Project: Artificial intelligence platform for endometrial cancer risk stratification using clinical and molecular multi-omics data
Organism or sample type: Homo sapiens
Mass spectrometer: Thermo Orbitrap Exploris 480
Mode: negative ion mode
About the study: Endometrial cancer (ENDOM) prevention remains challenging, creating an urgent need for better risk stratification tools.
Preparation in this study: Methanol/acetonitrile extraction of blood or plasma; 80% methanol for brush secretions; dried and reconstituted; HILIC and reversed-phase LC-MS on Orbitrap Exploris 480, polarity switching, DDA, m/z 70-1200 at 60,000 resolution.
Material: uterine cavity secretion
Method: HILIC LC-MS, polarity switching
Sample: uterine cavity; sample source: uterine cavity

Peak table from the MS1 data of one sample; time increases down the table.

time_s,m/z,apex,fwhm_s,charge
262,553.299,2.8e5,5,-
262,643.289,7.2e5,6,1
262,645.304,2.8e5,6,1
264,621.303,1.3e6,5,1
264,119.035,1.3e6,9,-
264,102.028,3.1e5,33,-
264,102.020,6.8e5,5,-
265,513.304,2.6e5,5,-
266,597.304,1.9e6,6,1
266,251.104,8.4e5,6,1
267,595.289,2.1e6,5,1
267,115.004,1.4e6,9,-
267,121.029,5.2e5,7,-
267,180.041,3.1e5,7,-
268,571.289,1.8e6,5,1
268,224.068,1.0e6,14,-
268,175.018,3.9e5,7,-
268,116.035,1.3e6,7,-
268,180.078,5.3e5,9,1
269,183.016,2.6e6,7,1
269,231.135,3.9e5,7,1
269,165.005,3.2e5,7,-
269,313.120,2.7e5,7,1
270,190.072,8.4e5,9,1
270,116.929,8.0e5,21,-
270,464.302,5.0e5,5,1
270,89.028,2.9e5,14,-
270,357.062,3.7e5,5,1
272,818.816,7.2e5,40,-
272,146.046,2.8e5,9,-
274,88.040,2.8e6,7,1
274,75.009,1.2e6,25,-
274,116.929,1.1e6,3,-
274,291.099,3.9e5,5,-
274,472.278,2.4e6,4,1
274,249.049,6.6e5,5,-
274,164.061,5.3e5,7,-
274,276.085,4.8e5,7,-
274,142.051,3.8e5,11,-
274,165.068,3.4e5,3,-
274,374.118,2.7e5,5,-
275,246.075,3.7e6,7,1
275,351.133,3.6e6,5,1
275,222.030,6.9e5,6,-
275,262.049,6.4e5,7,-
275,286.177,5.4e5,5,-
275,204.064,3.2e5,7,-
275,224.027,2.8e5,6,-
275,433.136,2.8e5,4,-
276,103.040,1.5e6,4,-
276,787.457,1.2e6,5,1
276,220.083,6.8e5,6,-
276,163.025,6.8e5,14,-
276,237.126,6.0e5,25,-
276,427.172,3.5e5,6,-
276,345.192,3.1e5,14,-
276,371.194,2.9e5,5,-
276,385.162,2.9e6,5,1
276,119.035,1.0e6,18,-
276,367.107,8.7e5,6,1
276,103.004,8.0e5,18,-
276,196.029,6.1e5,10,-
276,624.311,4.8e5,5,1
276,660.288,3.8e5,4,-
276,200.093,2.6e5,19,-
277,390.143,1.7e6,5,1
277,72.009,1.2e6,7,-
277,362.172,7.8e5,10,1
277,424.173,7.0e5,4,1
277,406.117,5.6e5,3,-
277,115.921,5.6e5,7,-
277,158.939,3.5e5,61,-
277,387.225,3.2e5,5,-
277,326.197,3.2e5,15,-
277,217.062,3.2e5,6,-
277,124.040,3.1e5,17,-
277,257.044,3.1e5,14,1
277,412.126,2.8e5,4,-
277,344.135,2.7e5,6,-
277,308.110,2.7e5,8,-
278,327.181,2.1e6,17,1
278,115.004,1.8e6,25,1
278,87.020,1.5e6,14,-
278,283.078,1.3e6,14,1
278,429.154,7.9e5,5,1
278,243.099,6.5e5,13,-
278,261.041,6.5e5,5,-
278,390.081,5.9e5,15,-
278,165.069,5.5e5,5,-
278,100.040,5.0e5,12,-
278,212.023,4.3e5,11,-
278,745.948,3.8e5,5,-
278,445.128,3.6e5,4,-
278,142.066,3.3e5,7,-
278,210.017,3.2e5,11,-
278,619.276,2.8e5,4,-
278,204.080,2.7e5,6,-
278,116.051,1.1e6,6,-
278,116.072,9.2e5,7,-
278,191.054,6.8e5,6,-
